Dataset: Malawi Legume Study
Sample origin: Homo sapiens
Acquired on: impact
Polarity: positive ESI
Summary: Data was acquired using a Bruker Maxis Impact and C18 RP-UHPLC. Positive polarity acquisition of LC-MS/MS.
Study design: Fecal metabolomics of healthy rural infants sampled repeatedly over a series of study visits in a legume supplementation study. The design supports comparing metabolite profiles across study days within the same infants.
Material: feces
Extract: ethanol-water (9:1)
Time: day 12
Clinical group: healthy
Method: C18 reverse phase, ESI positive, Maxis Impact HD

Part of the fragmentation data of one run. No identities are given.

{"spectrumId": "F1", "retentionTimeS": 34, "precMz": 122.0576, "masses": [79.0417, 98.0203, 99.0056, 117.0039, 122.0586], "heights": [7, 10, 8, 10, 100]}

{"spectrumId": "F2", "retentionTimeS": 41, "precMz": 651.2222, "masses": [255.0134, 276.0232, 320.9342, 322.0287, 336.0619, 337.0701, 337.1051, 338.0082, 338.1086, 358.9242, 386.1795, 474.9924, 476.0980, 646.5488], "heights": [6, 8, 6, 5, 6, 13, 100, 8, 33, 5, 6, 5, 7, 6]}

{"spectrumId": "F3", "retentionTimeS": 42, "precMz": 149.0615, "masses": [84.0423, 102.0537, 105.0345, 122.0193, 122.0733, 127.9828, 130.0000, 130.0888, 132.0030, 135.0358, 145.0737, 146.0606, 149.0597], "heights": [4, 3, 15, 3, 5, 4, 4, 6, 4, 3, 5, 5, 100]}

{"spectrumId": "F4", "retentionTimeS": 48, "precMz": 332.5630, "masses": [86.0987, 105.0328, 123.0563, 136.0619, 149.0591, 150.0633, 151.0646, 163.0720, 173.1357, 179.0804, 185.1000, 213.0130, 256.9993, 308.1260], "heights": [10, 5, 17, 26, 100, 18, 5, 5, 5, 7, 7, 6, 6, 7]}

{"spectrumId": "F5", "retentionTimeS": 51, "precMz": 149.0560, "masses": [85.0509, 95.0488, 102.0561, 105.0333, 120.0294, 130.0082, 130.0521, 130.0848, 132.0014, 132.0996, 146.0333, 147.0362, 149.0599], "heights": [6, 4, 5, 33, 5, 3, 5, 6, 5, 4, 6, 4, 100]}

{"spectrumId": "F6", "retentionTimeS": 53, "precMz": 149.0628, "masses": [105.0314, 106.0250, 113.9415, 115.9773, 116.9829, 122.0187, 129.9896, 130.0493, 132.0018, 145.0106, 149.0594], "heights": [13, 5, 2, 3, 4, 2, 3, 3, 3, 3, 100]}

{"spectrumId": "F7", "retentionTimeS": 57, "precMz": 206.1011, "masses": [83.0223, 84.9580, 118.0662, 142.0690, 143.0718, 145.0857, 146.0594, 151.0620, 159.0920, 169.0558, 170.0628, 176.9934, 184.9739, 188.0705], "heights": [8, 8, 20, 9, 6, 8, 47, 6, 6, 9, 19, 7, 6, 100]}

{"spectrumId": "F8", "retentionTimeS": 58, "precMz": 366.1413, "masses": [147.1159, 182.9952, 221.0898, 233.0716, 263.0447, 275.9660, 280.0597, 289.0911, 295.0511, 315.0615, 340.2209, 347.3117, 349.2384, 366.1381], "heights": [24, 24, 15, 23, 15, 20, 21, 25, 15, 29, 17, 17, 18, 100]}

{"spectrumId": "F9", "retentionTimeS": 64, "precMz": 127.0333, "masses": [83.0103, 83.0517, 84.0421, 84.9588, 102.9706, 117.0291], "heights": [15, 18, 13, 100, 21, 16]}

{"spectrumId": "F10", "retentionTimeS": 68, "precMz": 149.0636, "masses": [88.0380, 97.0066, 98.0161, 99.0448, 105.0322, 122.0192, 126.0139, 127.0109, 130.0094, 132.0066, 145.9893, 147.0286], "heights": [29, 33, 38, 24, 100, 43, 25, 36, 36, 36, 42, 63]}

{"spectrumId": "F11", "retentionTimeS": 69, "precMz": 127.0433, "masses": [83.9752, 84.9617, 109.0265], "heights": [23, 100, 31]}

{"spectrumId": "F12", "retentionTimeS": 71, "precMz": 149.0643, "masses": [84.0382, 95.0874, 105.0338, 106.0465, 114.0223, 126.9976, 128.0207, 130.0448, 131.9987], "heights": [10, 9, 100, 14, 13, 12, 9, 11, 8]}

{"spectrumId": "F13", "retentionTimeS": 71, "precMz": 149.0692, "masses": [82.0132, 97.9925, 105.0307, 108.0088, 110.0154, 121.0166, 130.0490, 132.1016], "heights": [100, 88, 82, 82, 74, 85, 74, 50]}

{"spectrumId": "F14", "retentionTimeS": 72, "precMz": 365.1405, "masses": [138.0010, 149.0240, 156.9832, 158.9941, 227.9929, 239.1528, 243.0189, 243.9025, 254.9975, 262.9942, 302.9864, 305.1322, 341.2094, 347.1596], "heights": [53, 75, 78, 56, 78, 47, 58, 58, 67, 64, 89, 100, 64, 56]}

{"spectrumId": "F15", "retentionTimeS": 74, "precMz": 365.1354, "masses": [149.0579, 201.1809, 270.9769, 307.0547, 316.9584, 320.8954, 325.1659, 330.8947, 331.4036, 339.1805, 354.1464, 357.2313, 363.2197, 365.1383], "heights": [5, 5, 5, 6, 6, 10, 5, 5, 5, 5, 7, 11, 6, 100]}

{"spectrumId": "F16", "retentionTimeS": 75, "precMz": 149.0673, "masses": [80.9934, 84.9593, 95.0510, 98.9813, 105.0347, 106.0372, 107.0489, 122.0186, 123.1528, 131.0546], "heights": [15, 23, 22, 25, 100, 26, 21, 21, 16, 21]}

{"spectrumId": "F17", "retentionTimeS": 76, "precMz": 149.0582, "masses": [80.9929, 86.0522, 99.0058, 105.0339, 107.0884, 119.0536, 126.9740, 128.9879, 130.0452, 131.9818, 137.0212, 137.9999, 146.0341, 149.0601], "heights": [2, 3, 3, 15, 2, 3, 3, 2, 2, 2, 3, 3, 3, 100]}

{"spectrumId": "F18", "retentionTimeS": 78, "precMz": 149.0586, "masses": [84.0424, 105.0319, 122.0217, 130.0068, 132.0035, 149.0589], "heights": [9, 14, 7, 7, 5, 100]}

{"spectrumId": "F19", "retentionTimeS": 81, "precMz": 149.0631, "masses": [77.0389, 104.0107, 105.0353, 106.0373, 126.9734, 130.0866, 132.1082, 132.9856, 137.0090, 149.0596], "heights": [5, 8, 23, 5, 4, 5, 5, 3, 6, 100]}

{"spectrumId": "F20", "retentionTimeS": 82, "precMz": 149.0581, "masses": [84.0464, 86.9761, 99.0396, 105.0339, 122.0211, 130.0867, 131.0028, 131.0515, 131.9298, 140.0318, 147.0363, 149.0603], "heights": [4, 4, 3, 21, 4, 4, 3, 4, 3, 3, 5, 100]}

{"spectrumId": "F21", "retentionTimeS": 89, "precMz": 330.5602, "masses": [105.0345, 137.9612, 149.0587, 162.0562, 189.0155, 208.0610, 245.0714, 246.0020, 254.0255, 282.0283, 285.0627, 299.9444, 300.0377, 304.1798], "heights": [14, 8, 100, 33, 9, 9, 8, 15, 8, 43, 8, 10, 20, 8]}

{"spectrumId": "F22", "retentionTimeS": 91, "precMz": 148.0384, "masses": [98.9746, 105.0323, 114.9704, 124.0191, 130.0909, 136.9536, 148.0397], "heights": [28, 100, 23, 32, 20, 18, 40]}

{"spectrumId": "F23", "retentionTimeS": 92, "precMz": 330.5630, "masses": [149.0599, 162.0546, 176.9620, 190.0493, 202.0128, 220.0218, 228.0563, 230.0524, 232.0819, 254.0315, 256.0448, 264.0177, 282.0288, 300.0442], "heights": [100, 22, 6, 7, 6, 9, 6, 5, 8, 5, 12, 6, 15, 12]}

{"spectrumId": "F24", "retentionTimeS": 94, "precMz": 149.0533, "masses": [77.0382, 96.0134, 98.0173, 105.0351, 106.0354, 117.0565, 129.9786, 139.0346, 141.8952], "heights": [32, 27, 27, 100, 31, 26, 25, 39, 18]}

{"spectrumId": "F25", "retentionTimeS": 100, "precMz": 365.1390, "masses": [154.9070, 186.9825, 193.0204, 201.0402, 210.0383, 223.2304, 224.9418, 260.9067, 262.0981, 323.0459, 339.0772, 339.2120], "heights": [43, 41, 45, 39, 48, 55, 43, 41, 100, 91, 39, 41]}

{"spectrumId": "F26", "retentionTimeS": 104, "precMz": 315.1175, "masses": [105.0310, 107.0410, 121.1063, 141.0153, 149.0601, 150.0623, 182.0948, 216.1532, 217.1727, 246.0319, 286.1401, 293.9811, 297.2285, 313.0392], "heights": [13, 3, 4, 3, 100, 20, 3, 3, 3, 3, 4, 4, 3, 3]}

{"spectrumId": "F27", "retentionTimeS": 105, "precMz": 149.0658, "masses": [102.0495, 105.0069, 105.0342, 112.0722, 117.0508, 121.0281, 123.0880, 130.0072, 131.9262, 131.9983], "heights": [19, 23, 100, 19, 19, 18, 20, 16, 14, 23]}

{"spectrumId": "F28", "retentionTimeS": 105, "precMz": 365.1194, "masses": [100.0735, 144.9854, 149.0254, 187.0383, 194.9954, 223.0965, 225.9544, 227.9793, 262.8514, 265.0882, 276.1244, 299.0177, 327.0412, 359.2420], "heights": [78, 57, 57, 62, 70, 100, 89, 70, 86, 92, 100, 81, 84, 92]}

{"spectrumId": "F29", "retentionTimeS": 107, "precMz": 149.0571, "masses": [79.0012, 87.0486, 94.9224, 105.0339, 106.0870, 114.0269, 122.0197, 127.0110, 130.0094, 130.0291, 130.0490, 132.1012, 133.0811, 149.0597], "heights": [5, 5, 3, 8, 3, 10, 13, 5, 4, 4, 3, 4, 3, 100]}

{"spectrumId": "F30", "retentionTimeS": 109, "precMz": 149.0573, "masses": [105.0332, 106.0357, 110.0046, 122.0172, 127.0006, 131.0845, 131.9714, 132.0050, 141.0592, 142.9741, 147.0415, 149.0596], "heights": [16, 4, 5, 11, 5, 5, 4, 4, 5, 7, 6, 100]}

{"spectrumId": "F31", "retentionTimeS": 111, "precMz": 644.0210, "masses": [126.0561, 256.0947, 267.8462, 355.9178, 367.4556, 374.9117, 381.0266, 433.1791, 484.9767, 492.0601, 569.2182, 585.2151, 642.0121, 644.0131], "heights": [9, 12, 13, 11, 10, 9, 7, 8, 9, 8, 10, 8, 9, 100]}

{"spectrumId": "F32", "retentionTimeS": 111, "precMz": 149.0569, "masses": [84.0464, 85.0835, 105.0336, 107.0478, 121.0344, 124.0159, 126.9935, 130.0283, 131.0018, 132.0020, 132.0439, 132.1032, 145.9886, 149.0600], "heights": [6, 5, 32, 5, 7, 6, 7, 4, 4, 5, 5, 5, 4, 100]}

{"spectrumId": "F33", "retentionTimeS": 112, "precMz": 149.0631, "masses": [84.0459, 104.0150, 105.0339, 122.0203, 124.0297, 130.0506, 130.0894, 134.0288, 138.0607, 140.9532, 149.0608], "heights": [2, 2, 15, 4, 4, 5, 3, 3, 4, 2, 100]}

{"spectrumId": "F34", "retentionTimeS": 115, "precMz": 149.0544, "masses": [75.0774, 84.9625, 88.0748, 98.0110, 105.0328, 106.9943, 112.0789, 125.0551, 126.9976, 132.0026, 132.0490], "heights": [29, 54, 28, 52, 100, 42, 30, 42, 45, 81, 57]}

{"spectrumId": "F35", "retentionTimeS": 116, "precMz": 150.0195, "masses": [74.9291, 80.9897, 105.0356, 122.0229, 132.0029, 138.0426, 140.9484, 146.0264], "heights": [47, 58, 45, 58, 89, 100, 68, 68]}

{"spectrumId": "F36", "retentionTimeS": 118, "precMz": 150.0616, "masses": [98.9768, 104.0103, 105.0338, 106.0358, 110.0409, 124.0295, 132.0094, 140.9574, 140.9847, 147.0012, 150.0649], "heights": [18, 18, 100, 20, 28, 19, 23, 28, 17, 28, 46]}

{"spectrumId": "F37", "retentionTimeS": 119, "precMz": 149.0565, "masses": [96.0422, 105.0341, 106.0358, 114.0207, 116.9659, 121.0386, 122.0222, 129.9852, 130.0132, 131.9232, 132.0029, 132.0978, 149.0597], "heights": [3, 18, 3, 4, 4, 5, 3, 3, 7, 5, 4, 5, 100]}

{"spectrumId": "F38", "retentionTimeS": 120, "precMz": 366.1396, "masses": [126.0238, 129.1022, 186.0834, 195.9799, 203.9760, 208.0298, 252.1346, 305.9868, 325.2032, 337.9516, 339.2245, 359.2054, 359.8787, 366.1405], "heights": [42, 85, 50, 39, 39, 47, 42, 44, 45, 40, 60, 40, 48, 100]}

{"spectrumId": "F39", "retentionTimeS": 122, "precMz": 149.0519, "masses": [105.0343, 129.0994, 130.0105], "heights": [100, 43, 38]}

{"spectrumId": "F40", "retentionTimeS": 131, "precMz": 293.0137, "masses": [97.0640, 120.0791, 166.0507, 174.0079, 201.0105, 203.0966, 219.0346, 221.1552, 239.0291, 270.0933, 275.1638, 285.0673, 291.2007, 293.0103], "heights": [8, 5, 5, 9, 7, 7, 6, 5, 6, 6, 7, 6, 8, 100]}

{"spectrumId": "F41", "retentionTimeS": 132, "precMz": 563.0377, "masses": [293.0145, 294.0164, 295.0120, 311.0276, 328.9462, 345.0086, 346.0142, 363.0067, 377.4461, 410.4884, 460.5183, 476.8750, 505.7738, 505.9462], "heights": [100, 15, 8, 13, 8, 17, 11, 17, 9, 8, 10, 8, 8, 9]}

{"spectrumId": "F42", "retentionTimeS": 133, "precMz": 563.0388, "masses": [156.0112, 174.1317, 271.0294, 293.0142, 294.0194, 295.0119, 345.0023, 363.0149, 423.9702, 458.8067, 462.5104, 470.0370, 496.7294, 498.2486], "heights": [10, 10, 14, 100, 21, 23, 12, 18, 10, 9, 10, 9, 8, 9]}

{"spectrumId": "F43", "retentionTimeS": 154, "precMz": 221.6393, "masses": [100.0617, 107.0490, 108.0524, 121.0655, 146.1697, 176.9837, 177.0998, 188.1234, 189.0562, 198.9609, 206.1175, 207.1214, 215.0148, 216.9733], "heights": [5, 100, 8, 15, 6, 5, 5, 5, 5, 7, 35, 7, 7, 5]}

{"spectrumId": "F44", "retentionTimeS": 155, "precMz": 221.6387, "masses": [77.0423, 105.0328, 107.0496, 108.0578, 121.0634, 138.0520, 149.0500, 159.1031, 175.0867, 188.1706, 206.1186, 207.1205, 208.1264, 217.0746], "heights": [7, 10, 100, 9, 23, 5, 5, 3, 4, 4, 59, 10, 4, 4]}

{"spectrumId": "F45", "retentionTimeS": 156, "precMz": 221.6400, "masses": [77.0378, 81.0699, 84.0850, 100.0757, 107.0490, 108.0554, 124.0756, 126.0929, 148.0763, 149.0597, 185.1485, 197.1275, 204.0902, 206.1141], "heights": [8, 9, 11, 13, 100, 7, 10, 7, 7, 18, 11, 12, 12, 50]}

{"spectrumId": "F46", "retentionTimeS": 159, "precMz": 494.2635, "masses": [87.0844, 136.0580, 183.0007, 189.0132, 212.9487, 222.9093, 251.0352, 324.9878, 342.1548, 407.0471, 416.7641, 471.0938, 492.7437, 494.2626], "heights": [7, 6, 6, 6, 7, 8, 6, 11, 7, 10, 8, 7, 8, 100]}

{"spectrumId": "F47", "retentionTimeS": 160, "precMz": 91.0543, "masses": [91.0561], "heights": [100]}

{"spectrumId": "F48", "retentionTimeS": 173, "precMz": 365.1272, "masses": [129.1048, 154.0818, 205.1457, 226.1006, 237.0673, 237.0988, 259.1360, 265.1669, 273.0006, 304.1129, 311.2878, 343.9955, 349.1982, 359.2428], "heights": [90, 64, 76, 67, 76, 86, 79, 76, 67, 100, 67, 95, 69, 67]}

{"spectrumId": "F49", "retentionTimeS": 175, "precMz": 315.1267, "masses": [105.0342, 149.0281, 149.0601, 150.0644, 153.0167, 166.0863, 183.0957, 198.9251, 203.1081, 231.9562, 238.1953, 257.1021, 292.0876, 299.2339], "heights": [13, 4, 100, 11, 3, 3, 3, 5, 3, 3, 4, 5, 4, 3]}

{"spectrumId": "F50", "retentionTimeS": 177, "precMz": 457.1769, "masses": [122.0271, 138.0840, 164.0679, 228.0759, 262.1199, 273.0840, 276.9487, 293.1211, 294.9213, 303.0165, 314.0925, 332.0993, 333.1042, 360.1265], "heights": [10, 9, 16, 10, 10, 12, 8, 10, 9, 11, 18, 100, 12, 11]}

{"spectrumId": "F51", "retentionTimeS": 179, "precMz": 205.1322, "masses": [84.0787, 98.9781, 106.0309, 124.0918, 135.9396, 138.0607, 140.0347, 177.0045, 192.0877, 195.0286, 195.0529, 195.9701, 197.0095, 205.1340], "heights": [5, 6, 8, 8, 8, 7, 7, 8, 5, 8, 9, 6, 6, 100]}

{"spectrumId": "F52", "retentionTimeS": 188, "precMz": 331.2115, "masses": [105.0306, 149.0608, 150.0634, 160.1430, 168.0381, 184.1190, 188.0504, 247.0225, 262.0240, 298.0484, 307.0744, 325.1700, 329.1900, 331.2102], "heights": [8, 68, 8, 4, 5, 5, 5, 5, 5, 6, 4, 5, 12, 100]}

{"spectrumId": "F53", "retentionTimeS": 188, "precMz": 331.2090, "masses": [90.9478, 98.9864, 105.0471, 147.0428, 149.0607, 247.0608, 251.0566, 254.2106, 263.0818, 278.0071, 278.0354, 310.0971, 329.1979, 331.2078], "heights": [3, 3, 3, 3, 78, 3, 3, 3, 6, 3, 4, 4, 13, 100]}

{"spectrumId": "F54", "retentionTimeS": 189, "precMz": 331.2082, "masses": [105.0310, 127.0895, 149.0599, 165.0275, 167.0676, 206.0843, 253.0877, 262.9988, 273.1741, 279.1006, 296.0594, 329.1649, 329.1933, 331.2092], "heights": [3, 2, 35, 2, 2, 2, 2, 2, 2, 2, 4, 3, 10, 100]}

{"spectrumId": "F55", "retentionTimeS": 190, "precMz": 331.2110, "masses": [105.0325, 130.0847, 149.0591, 150.0611, 164.9868, 167.0842, 215.9834, 226.9622, 229.0787, 234.0340, 267.0511, 272.8230, 329.1953, 331.2089], "heights": [2, 2, 36, 6, 2, 2, 2, 2, 2, 3, 2, 2, 10, 100]}

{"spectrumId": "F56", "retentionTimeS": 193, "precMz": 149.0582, "masses": [84.0553, 95.0825, 98.9989, 105.0013, 105.0336, 130.0864, 132.0011, 132.1023, 149.0591], "heights": [6, 8, 6, 5, 18, 11, 5, 9, 100]}

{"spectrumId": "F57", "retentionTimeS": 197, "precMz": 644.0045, "masses": [120.0854, 145.0568, 210.0883, 249.7466, 269.9304, 312.0904, 333.1235, 348.0214, 390.1791, 432.1566, 458.9550, 524.9140, 619.1794, 644.0104], "heights": [9, 7, 8, 12, 10, 10, 7, 10, 8, 9, 8, 8, 8, 100]}

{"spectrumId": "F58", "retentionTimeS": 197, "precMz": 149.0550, "masses": [105.0340, 105.0898, 130.0060, 130.0857, 132.0229, 134.0754, 145.0523, 146.0344], "heights": [100, 21, 11, 36, 15, 10, 10, 11]}

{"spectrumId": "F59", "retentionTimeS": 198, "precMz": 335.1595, "masses": [121.1072, 133.0009, 149.0590, 150.0625, 229.1305, 243.1129, 257.1274, 269.1409, 285.1227, 286.1297, 291.0612, 303.1380, 333.1807, 333.2165], "heights": [15, 18, 54, 22, 19, 15, 78, 14, 68, 22, 14, 100, 17, 14]}

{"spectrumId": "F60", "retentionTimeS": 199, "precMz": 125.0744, "masses": [83.0582, 84.9587, 102.9699, 109.0288, 125.0734], "heights": [13, 100, 14, 7, 13]}

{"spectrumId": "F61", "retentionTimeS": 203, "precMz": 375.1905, "masses": [120.0786, 149.0583, 167.0247, 169.1757, 189.0082, 195.1216, 201.0612, 204.0637, 205.0675, 222.0700, 247.0464, 322.1346, 353.2001, 375.1857], "heights": [7, 32, 6, 9, 6, 7, 6, 18, 8, 7, 8, 7, 7, 100]}

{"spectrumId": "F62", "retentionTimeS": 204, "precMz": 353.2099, "masses": [84.0875, 126.0931, 136.0757, 155.0724, 164.0710, 178.9931, 182.0810, 223.0998, 241.0677, 258.9876, 275.9905, 325.1790, 329.0497, 349.0084], "heights": [3, 5, 20, 3, 55, 4, 100, 4, 3, 5, 5, 4, 4, 6]}

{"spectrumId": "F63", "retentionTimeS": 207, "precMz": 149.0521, "masses": [86.9937, 97.9906, 105.0354, 119.0187], "heights": [61, 48, 100, 57]}

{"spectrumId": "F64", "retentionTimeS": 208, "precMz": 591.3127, "masses": [164.0747, 230.9476, 291.1288, 316.9888, 343.1693, 344.1638, 345.1660, 361.1149, 406.2113, 458.1268, 504.7358, 541.0886, 572.1165, 591.3168], "heights": [9, 7, 9, 10, 100, 23, 10, 8, 11, 8, 9, 9, 8, 35]}

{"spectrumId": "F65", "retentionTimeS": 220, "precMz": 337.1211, "masses": [83.0867, 117.0373, 126.0893, 127.0902, 179.9882, 183.1178, 218.0133, 246.1055, 261.0287, 292.0960, 315.1997, 326.1578, 326.6620, 329.6683], "heights": [19, 11, 40, 11, 12, 11, 11, 14, 17, 18, 14, 100, 33, 11]}

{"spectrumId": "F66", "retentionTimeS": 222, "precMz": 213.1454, "masses": [84.9593, 95.0836, 115.0738, 116.9710, 125.9900, 134.0891, 143.9919, 148.0877, 167.9463, 174.0971, 195.0311, 196.1437, 198.1123, 213.1468], "heights": [13, 7, 7, 6, 7, 8, 15, 7, 7, 8, 7, 6, 6, 100]}

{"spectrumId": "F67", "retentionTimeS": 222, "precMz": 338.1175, "masses": [83.0784, 137.0568, 195.1212, 240.0949, 242.0709, 243.0746, 244.0874, 254.0651, 269.0651, 290.1546, 317.1425, 326.1587, 326.6576, 336.3701], "heights": [12, 6, 11, 7, 11, 6, 7, 6, 7, 8, 12, 100, 29, 6]}

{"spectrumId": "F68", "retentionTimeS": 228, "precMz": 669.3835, "masses": [194.0861, 431.3228, 466.2177, 480.8309, 498.2593, 499.2690, 512.2694, 513.2805, 591.3102, 621.2715, 622.0338, 633.2927, 647.2666, 669.3765], "heights": [10, 11, 13, 12, 100, 32, 52, 14, 24, 14, 34, 13, 16, 14]}

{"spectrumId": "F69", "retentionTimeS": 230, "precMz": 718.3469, "masses": [126.0935, 150.0966, 275.1741, 282.1224, 301.0875, 389.1825, 400.8209, 424.1336, 483.3136, 511.2753, 538.7743, 678.1351, 690.1187, 718.3427], "heights": [6, 6, 5, 6, 7, 8, 5, 7, 5, 6, 7, 6, 5, 100]}

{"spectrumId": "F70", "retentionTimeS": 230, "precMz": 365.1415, "masses": [125.0171, 125.0344, 195.0309, 238.0733, 247.9387, 273.3229, 275.9541, 278.9467, 281.0258, 284.8066, 299.0137, 308.0494, 343.1893, 363.1716], "heights": [61, 54, 66, 61, 68, 100, 68, 63, 61, 61, 81, 66, 56, 59]}

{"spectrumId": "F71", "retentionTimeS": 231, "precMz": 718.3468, "masses": [148.0796, 166.0841, 168.0356, 233.0802, 282.2033, 343.1705, 407.1841, 480.3218, 565.2130, 575.2178, 584.9865, 620.2066, 684.6625, 718.3535], "heights": [8, 8, 7, 8, 7, 10, 8, 8, 8, 8, 13, 7, 9, 100]}

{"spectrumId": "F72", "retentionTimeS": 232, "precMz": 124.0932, "masses": [80.0470, 107.0549, 111.0286], "heights": [85, 80, 100]}

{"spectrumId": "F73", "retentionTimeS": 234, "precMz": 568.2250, "masses": [355.2647, 393.2090, 411.2274, 412.2235, 429.2347, 430.2491, 447.2454, 509.1912, 527.1929, 528.2003, 545.2100, 546.2052, 547.2145, 563.2231], "heights": [13, 19, 22, 27, 41, 9, 11, 16, 20, 14, 100, 27, 18, 11]}

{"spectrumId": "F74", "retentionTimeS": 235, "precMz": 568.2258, "masses": [177.0206, 302.0546, 393.2089, 411.2215, 429.2303, 431.2199, 447.2404, 454.5132, 509.1843, 527.2034, 528.1967, 545.2102, 546.2232, 547.2055], "heights": [11, 7, 15, 88, 54, 7, 21, 8, 15, 15, 15, 100, 22, 9]}

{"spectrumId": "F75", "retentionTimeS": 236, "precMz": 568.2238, "masses": [131.0830, 369.8377, 393.2113, 411.2247, 412.2329, 429.1804, 429.2364, 430.2366, 447.2410, 527.1971, 545.2131, 546.2153, 547.1706, 547.2127], "heights": [12, 10, 11, 33, 9, 17, 39, 12, 19, 30, 100, 18, 11, 19]}

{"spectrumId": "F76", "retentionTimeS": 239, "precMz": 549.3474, "masses": [225.9406, 262.1870, 299.1735, 300.1843, 301.1910, 330.9806, 424.2577, 425.2650, 429.2343, 431.2480, 527.1945, 528.2036, 547.2048, 547.3290], "heights": [10, 10, 100, 90, 39, 11, 15, 29, 15, 14, 17, 10, 13, 43]}

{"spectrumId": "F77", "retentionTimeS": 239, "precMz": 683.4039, "masses": [153.0887, 161.0486, 172.9449, 213.1773, 257.0895, 262.1037, 289.1513, 329.1905, 337.0513, 397.1815, 512.2772, 513.2820, 680.2740, 683.4020], "heights": [10, 11, 11, 11, 14, 13, 21, 14, 10, 15, 100, 38, 15, 16]}

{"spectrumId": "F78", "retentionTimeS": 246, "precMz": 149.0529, "masses": [76.9282, 95.0848, 97.0299, 99.0019, 99.0436, 104.9652, 105.0347, 106.9609, 108.9600, 130.0853, 132.0037, 137.9989], "heights": [46, 61, 32, 44, 54, 49, 84, 35, 47, 32, 100, 53]}

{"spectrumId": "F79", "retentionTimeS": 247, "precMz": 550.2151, "masses": [177.0545, 375.2266, 393.2145, 411.2325, 429.2270, 447.2424, 465.2534, 466.2422, 487.2487, 527.1992, 528.2060, 529.2017, 545.2144, 546.2206], "heights": [5, 5, 10, 13, 12, 42, 7, 7, 6, 100, 25, 18, 24, 12]}

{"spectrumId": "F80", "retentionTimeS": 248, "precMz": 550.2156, "masses": [153.0447, 293.1372, 337.1102, 411.2204, 417.1418, 429.2340, 447.2438, 448.2325, 498.2491, 513.3080, 527.1986, 528.2051, 545.2098, 546.2059], "heights": [8, 12, 8, 22, 8, 26, 100, 15, 7, 8, 89, 28, 25, 15]}

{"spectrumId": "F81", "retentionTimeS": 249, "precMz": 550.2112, "masses": [411.2219, 429.2289, 430.2350, 431.2359, 447.2427, 448.2333, 509.1886, 527.2013, 528.1324, 528.1984, 529.2035, 545.2083, 546.2076, 550.2191], "heights": [21, 36, 16, 10, 68, 11, 23, 100, 8, 30, 17, 19, 17, 8]}

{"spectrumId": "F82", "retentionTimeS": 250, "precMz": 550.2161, "masses": [393.2177, 411.2161, 429.2334, 430.2402, 431.2360, 447.2408, 448.2491, 449.2463, 451.2235, 527.2000, 528.1979, 529.2383, 545.2109, 546.2034], "heights": [11, 28, 29, 11, 10, 74, 21, 9, 9, 100, 39, 9, 31, 14]}

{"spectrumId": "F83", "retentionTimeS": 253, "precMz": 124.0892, "masses": [113.9655, 124.0862], "heights": [5, 100]}

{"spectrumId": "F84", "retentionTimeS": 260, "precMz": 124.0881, "masses": [81.0699, 124.0868], "heights": [8, 100]}

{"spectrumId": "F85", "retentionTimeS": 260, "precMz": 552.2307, "masses": [187.1477, 201.1647, 395.2299, 413.2398, 414.2383, 431.2474, 432.2473, 493.1921, 511.2047, 512.2100, 529.2168, 530.2216, 531.2035, 549.3737], "heights": [8, 9, 37, 45, 27, 24, 8, 20, 40, 10, 100, 38, 13, 9]}

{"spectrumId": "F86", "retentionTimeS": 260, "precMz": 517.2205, "masses": [132.0877, 142.9399, 144.9332, 159.1212, 217.1246, 231.1428, 272.8246, 275.0141, 310.9077, 381.3055, 418.6738, 449.7324, 499.1304, 517.2224], "heights": [7, 100, 8, 11, 9, 9, 7, 7, 7, 9, 8, 7, 7, 64]}

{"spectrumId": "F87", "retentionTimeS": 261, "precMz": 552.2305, "masses": [267.0886, 395.2262, 413.2349, 414.2366, 431.2447, 493.1353, 493.1938, 494.2030, 511.2010, 512.2100, 513.2214, 529.2164, 530.2214, 531.2188], "heights": [9, 31, 43, 9, 28, 8, 21, 13, 52, 12, 8, 100, 36, 13]}

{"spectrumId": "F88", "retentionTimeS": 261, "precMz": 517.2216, "masses": [142.9390, 144.9360, 163.1532, 181.0835, 187.1448, 232.1400, 359.7461, 438.2842, 463.0200, 466.0887, 472.0483, 484.2366, 515.2408, 517.2142], "heights": [100, 20, 9, 7, 8, 11, 7, 8, 7, 7, 7, 11, 8, 47]}

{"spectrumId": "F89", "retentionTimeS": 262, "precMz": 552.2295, "masses": [161.1316, 395.2278, 396.2299, 413.2372, 414.2411, 431.2512, 432.2510, 493.1967, 511.2019, 512.2196, 529.2166, 530.2222, 531.2137, 547.2243], "heights": [5, 16, 7, 40, 13, 19, 6, 28, 30, 8, 100, 22, 7, 7]}

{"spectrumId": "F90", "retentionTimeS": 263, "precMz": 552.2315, "masses": [395.2277, 396.2305, 413.2354, 414.2417, 431.2468, 432.2506, 493.1970, 494.1944, 511.2046, 512.2042, 529.2151, 530.2190, 531.2162, 547.2205], "heights": [14, 9, 38, 11, 16, 6, 21, 6, 30, 11, 100, 25, 8, 7]}

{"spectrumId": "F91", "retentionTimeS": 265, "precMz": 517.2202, "masses": [142.8571, 142.9390, 143.9423, 144.9340, 181.1277, 188.1042, 201.1628, 219.0931, 255.1756, 384.6762, 417.3324, 474.3185, 501.7473, 517.2243], "heights": [4, 100, 6, 6, 4, 5, 7, 6, 4, 4, 4, 5, 4, 75]}
